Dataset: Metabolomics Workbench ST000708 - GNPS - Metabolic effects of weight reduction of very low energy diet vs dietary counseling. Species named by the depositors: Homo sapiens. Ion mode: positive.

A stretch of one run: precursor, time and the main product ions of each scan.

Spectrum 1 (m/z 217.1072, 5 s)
mz,intensity
54.9894,135
69.0741,101
83.0503,111
84.0933,111
98.9759,959
111.0437,64
114.9172,228
138.9701,72
155.0699,170
156.9354,76
157.0212,999
158.0116,147
173.0822,319
217.1093,958

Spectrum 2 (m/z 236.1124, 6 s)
mz,intensity
74.9351,55
101.0223,30
115.9591,32
124.0839,58
159.0648,999
180.1094,55
180.1425,80
194.0985,47
194.1276,31
219.1202,144
219.1371,33
219.1517,44
236.1106,643

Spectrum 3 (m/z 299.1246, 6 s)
mz,intensity
57.0719,98
96.9482,170
130.9392,753
156.1042,22
172.9646,62
187.0012,999
198.1298,133
216.9468,209
236.9355,36
236.9660,73
238.9156,55
238.9287,55
243.0607,447
281.2521,40
282.1049,80
299.1201,373

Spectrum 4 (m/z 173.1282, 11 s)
mz,intensity
54.9365,58
69.9603,196
71.9390,126
71.9460,66
81.0684,40
85.0358,55
86.0546,127
88.0765,42
89.0322,498
95.9128,44
109.0971,81
110.9403,63
112.9176,639
113.9462,674
127.0751,42
129.0597,42
130.0751,85
130.9250,42
131.0763,999
131.0921,128
131.9563,68
154.9269,213
154.9679,749
155.0094,65
155.0764,79
155.0972,46
157.0731,102
170.9553,83

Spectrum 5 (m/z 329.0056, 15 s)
mz,intensity
80.9765,54
98.9851,999
162.9362,35
174.9908,357
176.9879,186
208.9788,31
250.9977,204
252.9954,336
268.9370,32
312.1534,21
329.0042,775

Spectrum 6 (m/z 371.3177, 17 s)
mz,intensity
59.0611,46
59.0666,23
71.0853,75
73.0446,51
83.0497,27
88.1127,42
101.0574,199
111.0400,385
129.0500,999
147.0585,335
241.1702,307
250.9526,23
259.1774,294
266.9833,113
266.9948,32
292.9207,51
311.0979,70
354.1791,56
354.1960,74
354.3186,37
354.3579,112
355.0550,419

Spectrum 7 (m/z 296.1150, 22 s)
mz,intensity
60.0833,49
86.0978,205
104.1074,728
112.8980,82
114.8935,564
137.9408,44
149.0184,65
155.0658,47
162.0497,48
173.0760,58
175.9999,59
178.0221,99
184.0145,90
195.1094,35
198.0798,34
198.0891,120
212.9724,55
213.1199,37
214.0037,46
235.9903,77
236.9909,999
240.0791,44
254.1816,100
254.9563,30
261.1175,41
279.1419,32
279.1746,121

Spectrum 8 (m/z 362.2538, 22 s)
mz,intensity
96.9265,97
104.1093,202
112.8959,207
114.8924,646
139.9419,125
150.0945,121
165.9665,198
182.0559,999
183.1424,153
197.9846,99
198.0891,119
198.9721,110
221.0148,351
233.1893,129
263.9275,172
264.0290,115
278.9018,248
279.9028,493
279.9675,106
280.0916,943
302.0740,110
302.0977,123
318.0855,101
326.2357,375
344.1154,131
344.2490,105
345.1606,105
362.2501,609

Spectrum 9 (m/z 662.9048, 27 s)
mz,intensity
136.9410,42
218.9406,21
318.9266,29
425.1376,999
426.1475,74
427.1323,30
499.1067,32
602.8575,35
602.8862,35
627.2086,67

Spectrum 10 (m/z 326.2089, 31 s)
mz,intensity
59.0479,11
59.0570,10
88.0903,8
88.1146,50
99.0561,8
142.1028,20
191.0912,18
207.1013,12
208.0998,12
225.0133,6
225.0842,13
234.0875,13
242.1338,7
265.9479,14
266.1443,31
273.1803,14
291.1581,7
291.1822,22
291.1963,53
291.2038,36
291.2351,7
309.1387,82
309.1556,22
309.1786,7
309.2154,121
326.2095,999

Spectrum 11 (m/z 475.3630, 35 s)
mz,intensity
88.1132,54
89.1166,18
100.1115,57
293.1913,13
302.1872,20
376.2575,663
415.2119,17
475.3618,999

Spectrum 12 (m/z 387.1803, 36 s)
mz,intensity
77.0398,24
79.0567,25
93.0716,19
103.0554,20
105.0705,822
119.0495,30
121.0645,109
147.0655,24
175.0145,165
231.0792,28
267.1225,44
275.0657,45
281.1007,27
331.1296,405
369.1696,18
387.1840,999

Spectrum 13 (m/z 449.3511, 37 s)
mz,intensity
74.0991,139
133.0828,19
207.0450,12
207.0664,16
318.2591,10
333.1380,15
367.0578,22
376.2545,130
376.2750,27
389.1923,6
393.0892,17
396.3047,45
413.3410,17
414.2080,17
414.3080,9
431.3606,12
432.3161,78
432.3348,18
449.3477,999

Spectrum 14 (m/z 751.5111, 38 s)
mz,intensity
376.2585,999
437.1905,261
751.5150,369

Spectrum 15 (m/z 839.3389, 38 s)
mz,intensity
425.1369,164
453.1650,999
463.3627,78
464.3671,79
839.3449,196

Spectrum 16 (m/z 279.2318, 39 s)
mz,intensity
54.9870,26
67.0575,57
77.0409,23
81.0710,63
95.0852,22
98.9760,999
107.0851,45
109.1019,31
121.0292,38
135.1217,25
137.1296,29
149.0223,890
149.1324,32
151.1550,32
158.9963,502
159.0325,725
171.0405,29
173.0544,82
177.0065,25
177.0463,53
201.0463,549
205.0844,100
219.0184,27
219.0528,92
219.0887,207
243.2054,31
261.2248,21
279.2308,491

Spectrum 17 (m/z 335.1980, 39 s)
mz,intensity
95.0895,20
98.9887,124
111.0641,66
141.0615,49
149.0263,125
149.0561,76
149.0639,76
149.0746,51
150.0632,178
151.0618,166
152.0663,152
170.1237,136
215.0897,31
232.9058,127
246.2331,65
251.1556,33
256.9653,467
282.2550,70
300.1823,144
318.1303,260
318.1631,111
335.1961,999

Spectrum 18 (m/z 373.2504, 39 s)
mz,intensity
59.0636,90
88.1132,730
135.0403,23
147.1199,24
192.9043,41
201.0503,347
211.8643,42
245.2316,84
271.9316,32
286.1450,871
290.1526,50
332.1440,35
355.2601,55
356.0887,55
356.1107,55
357.0682,37
373.2476,999

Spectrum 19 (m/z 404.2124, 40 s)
mz,intensity
105.0700,42
121.0642,30
175.0146,158
231.0776,31
275.0679,58
331.1303,636
387.1917,999
404.2148,108

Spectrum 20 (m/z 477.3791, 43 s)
mz,intensity
60.0846,9
88.1135,13
102.1290,234
119.0881,7
250.1831,7
282.2537,9
331.0410,7
331.1566,7
378.2622,12
390.2295,5
417.1166,7
417.1425,10
441.3241,19
441.3521,6
459.2863,6
459.3755,8
460.2972,6
477.3794,999

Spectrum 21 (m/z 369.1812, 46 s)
mz,intensity
83.0525,184
171.1143,37
175.0023,37
175.0210,56
257.0606,261
279.0072,218
308.9609,131
313.1154,999
313.1401,210
322.9971,50
333.2744,136
351.2692,35
369.1862,691

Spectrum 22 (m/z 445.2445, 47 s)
mz,intensity
59.0630,134
98.9827,6
223.2276,5
271.2078,23
285.1848,6
296.9843,5
316.1831,8
333.1089,19
340.9940,9
341.0140,9
362.0378,9
362.1976,7
384.9625,24
384.9934,18
385.3113,9
392.3257,9
410.3292,15
427.2758,10
427.3177,17
427.3452,7
428.3049,7
428.3400,8
428.3706,17
428.8880,73
429.0912,32
445.2459,999

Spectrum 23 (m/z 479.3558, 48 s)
mz,intensity
88.1132,105
159.1293,5
216.9500,19
303.2411,7
327.0685,8
341.1686,11
358.9550,22
359.1945,22
392.2637,44
392.2905,11
419.0388,24
443.3395,98
444.2865,9
461.2001,9
461.3222,24
461.4138,12
462.2072,43
462.3436,9
479.3570,999

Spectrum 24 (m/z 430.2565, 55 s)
mz,intensity
88.1141,999
263.2593,54
281.2378,20
329.0165,22
377.3169,62
395.2825,79
413.1823,32
413.3154,48
430.2597,684

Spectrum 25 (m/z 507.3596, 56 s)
mz,intensity
227.1251,46
238.1400,6
251.2191,8
283.1873,14
331.1295,7
337.2447,7
339.2500,125
339.2786,11
365.1304,14
365.1570,12
426.3541,5
429.3422,8
445.2759,10
447.1258,9
447.1945,8
447.3267,18
448.1953,29
448.2166,5
463.2207,8
466.2224,11
472.3713,5
489.3551,32
489.3885,20
489.4059,9
490.3626,14
507.3616,999

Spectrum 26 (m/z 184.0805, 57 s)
mz,intensity
82.9990,999
84.0138,49
101.0091,445
101.0237,134
101.9709,72
124.0228,645
124.0416,99
142.0819,63
143.0176,85
143.0370,64
143.0572,464

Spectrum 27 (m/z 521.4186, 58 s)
mz,intensity
55.0588,15
88.1126,13
123.1157,30
184.0764,32
185.0739,18
186.0756,18
207.1395,19
251.2310,11
279.2578,22
313.0982,47
319.3176,24
325.0585,24
327.2621,12
347.2971,150
391.2877,53
439.1256,56
461.1818,72
467.4051,29
475.3681,15
485.4005,44
503.3904,75
519.6705,31
521.4211,999

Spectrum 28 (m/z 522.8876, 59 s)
mz,intensity
75.0015,28
93.0122,83
98.9850,115
110.9791,12
167.0023,47
202.9806,46
202.9981,11
208.9526,138
210.9633,22
266.1075,19
314.9491,14
318.9198,233
320.9142,116
320.9269,125
337.0511,14
358.8511,29
365.1364,22
383.9681,30
393.0976,23
394.0987,15
412.9194,52
449.1581,18
450.1490,141
463.1352,25
506.1975,52
506.2194,90
506.2368,114
522.8894,999

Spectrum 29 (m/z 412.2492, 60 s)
mz,intensity
55.0557,42
59.0521,31
83.0873,75
88.1143,43
100.1123,999
121.1068,24
131.0934,25
175.1303,23
203.1266,46
251.2018,31
291.9712,33
293.1823,29
331.2889,31
351.9715,32
352.0165,81
359.2935,297
367.2752,41
371.1633,50
371.2074,74
376.3124,29
377.3039,415
377.3349,54
395.2478,94
395.2642,115
395.2887,79
395.3117,184
395.3891,73
412.2492,981

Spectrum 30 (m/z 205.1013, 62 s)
mz,intensity
85.0005,686
85.0109,274
103.0094,944
103.0207,302
118.0622,81
125.0984,333
129.0497,253
145.0255,269
145.0534,806
146.0877,270
149.0221,999
169.1296,97
170.0892,97

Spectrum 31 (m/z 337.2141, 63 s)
mz,intensity
59.0592,13
84.0816,21
113.0472,12
114.9346,18
127.0524,32
137.1293,26
154.9314,14
194.0985,39
216.9449,142
236.1355,26
236.1561,35
254.1421,67
256.9523,27
277.0238,37
295.1462,19
295.2081,29
319.2595,75
337.2143,999

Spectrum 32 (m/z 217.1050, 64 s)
mz,intensity
69.0509,58
74.9316,30
83.0522,95
98.9758,999
128.0603,158
134.9869,122
155.0685,174
155.0797,174
157.0220,306
158.0038,219
158.0854,88
173.0846,275
199.1019,246
199.1437,98
200.1964,444
217.1024,334

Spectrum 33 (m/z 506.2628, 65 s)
mz,intensity
104.1075,61
104.1143,21
123.1182,15
184.0728,109
249.1819,21
323.9531,33
383.9612,60
383.9688,18
411.3240,9
444.0262,48
447.1775,67
447.2029,118
447.2313,38
471.3430,29
488.3104,40
489.3539,20
506.2632,999

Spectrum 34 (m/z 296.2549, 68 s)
mz,intensity
121.0277,46
134.9916,20
149.0222,999
184.0188,28
205.0876,123
240.0715,25
254.1514,68
254.1982,42
279.1584,176
296.2546,375

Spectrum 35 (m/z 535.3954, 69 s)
mz,intensity
339.2493,342
363.1782,8
363.2710,13
369.2705,13
384.2973,11
419.2359,14
454.3607,15
475.2173,9
476.2085,9
476.2177,15
481.3437,34
482.3710,63
499.3639,16
500.3722,37
517.3676,16
517.3817,27
517.4032,16
518.3740,38
533.6996,24
535.3931,999

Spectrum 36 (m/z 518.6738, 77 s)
mz,intensity
69.0713,194
146.9793,189
184.0749,793
293.2679,267
313.2821,414
455.1768,332
455.2027,998
456.1817,999
459.2179,835
459.2581,668
501.4009,349

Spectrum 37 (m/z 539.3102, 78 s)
mz,intensity
104.1084,78
236.9813,13
240.0977,30
319.1969,54
337.2793,48
343.2574,14
391.3570,24
425.3404,15
439.1985,14
443.2547,36
455.1766,26
455.1953,62
456.1901,18
486.3925,17
486.4167,16
499.2168,44
502.2627,35
502.3267,117
503.3244,19
503.3940,15
503.4125,46
504.3962,24
504.4212,19
509.7724,61
520.3488,23
521.4135,163
522.4293,33
539.3102,999

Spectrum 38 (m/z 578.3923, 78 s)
mz,intensity
104.1078,21
184.0722,105
502.3210,63
520.3381,999
578.3868,176

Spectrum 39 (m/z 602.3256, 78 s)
mz,intensity
104.1057,70
184.0728,112
483.2307,22
486.2918,49
526.3273,42
542.2790,32
542.3164,78
544.3364,999
550.2946,23
602.3259,832

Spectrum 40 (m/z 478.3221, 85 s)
mz,intensity
62.0630,22
263.2377,36
306.2785,94
337.2736,999
417.2424,40
460.2816,391

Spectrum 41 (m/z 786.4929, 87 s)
mz,intensity
86.0954,6
104.1081,18
184.0746,27
319.2031,5
443.1724,8
455.2030,6
459.2498,49
496.3404,19
496.3561,11
502.2568,9
518.3041,21
518.3288,12
519.3137,23
519.3265,11
534.2866,27
534.3060,29
535.3041,21
536.3064,7
547.3388,7
558.2830,77
558.3137,9
568.3416,9
603.3603,7
724.2529,5
768.4065,11
786.4911,999

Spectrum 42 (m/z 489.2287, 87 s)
mz,intensity
105.0731,999
249.1191,564
303.2272,207
369.1630,630
383.1472,233
429.2161,370
489.2229,198
489.2354,395

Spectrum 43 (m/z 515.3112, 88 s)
mz,intensity
60.0827,10
86.1008,10
104.1076,72
162.9459,21
181.0230,7
184.0743,20
192.9498,8
236.9824,7
240.0987,65
286.9377,15
295.1973,13
313.2760,104
316.9456,13
346.0176,8
350.1823,8
359.1863,13
419.1801,16
431.1857,45
462.4218,18
475.2144,7
478.2623,24
478.3285,69
479.3272,12
485.7755,64
497.3803,21
498.4073,10
513.6633,17
515.3132,999

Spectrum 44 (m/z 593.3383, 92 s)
mz,intensity
95.0894,86
104.1092,99
121.1015,42
277.2115,113
277.2535,31
278.2173,242
279.2322,206
280.2309,93
280.2472,121
285.2219,42
459.2698,66
475.3924,47
496.3434,96
520.3507,56
533.1758,100
533.3418,57
534.2478,75
534.2687,232
534.2954,71
540.4438,50
557.4534,259
557.4849,44
558.4581,696
558.4893,80
575.4555,403
575.4867,44
576.4507,289
593.3397,999

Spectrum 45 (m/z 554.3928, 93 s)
mz,intensity
104.1076,30
184.0732,126
478.3319,75
496.3394,999
554.3920,134

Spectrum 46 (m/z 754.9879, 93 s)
mz,intensity
104.1076,60
184.0722,68
313.2757,14
386.0550,12
459.2430,117
478.3022,9
478.3403,79
496.3394,443
497.3370,64
510.3351,16
518.3204,470
519.3286,48
752.5712,16
754.9890,999

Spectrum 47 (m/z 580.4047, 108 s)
mz,intensity
104.1074,24
184.0725,119
440.2517,35
504.3451,58
522.3550,999
580.4038,298

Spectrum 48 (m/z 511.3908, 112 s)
mz,intensity
86.0983,34
104.1077,145
105.1110,38
125.0002,61
184.0736,999
185.0760,302
328.2914,39
493.3462,394
509.7306,40

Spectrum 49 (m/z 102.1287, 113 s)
mz,intensity
60.0476,999
60.0832,94
102.1275,320

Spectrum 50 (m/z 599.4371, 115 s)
mz,intensity
104.1068,50
184.0735,26
219.1735,29
318.1914,26
319.1936,999
436.2474,40
492.3407,45
510.3438,28
512.3638,31
526.3011,34
539.2233,21
581.2501,29

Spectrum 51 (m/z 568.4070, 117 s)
mz,intensity
104.1072,23
184.0726,104
492.3481,57
510.3544,999
568.4095,134
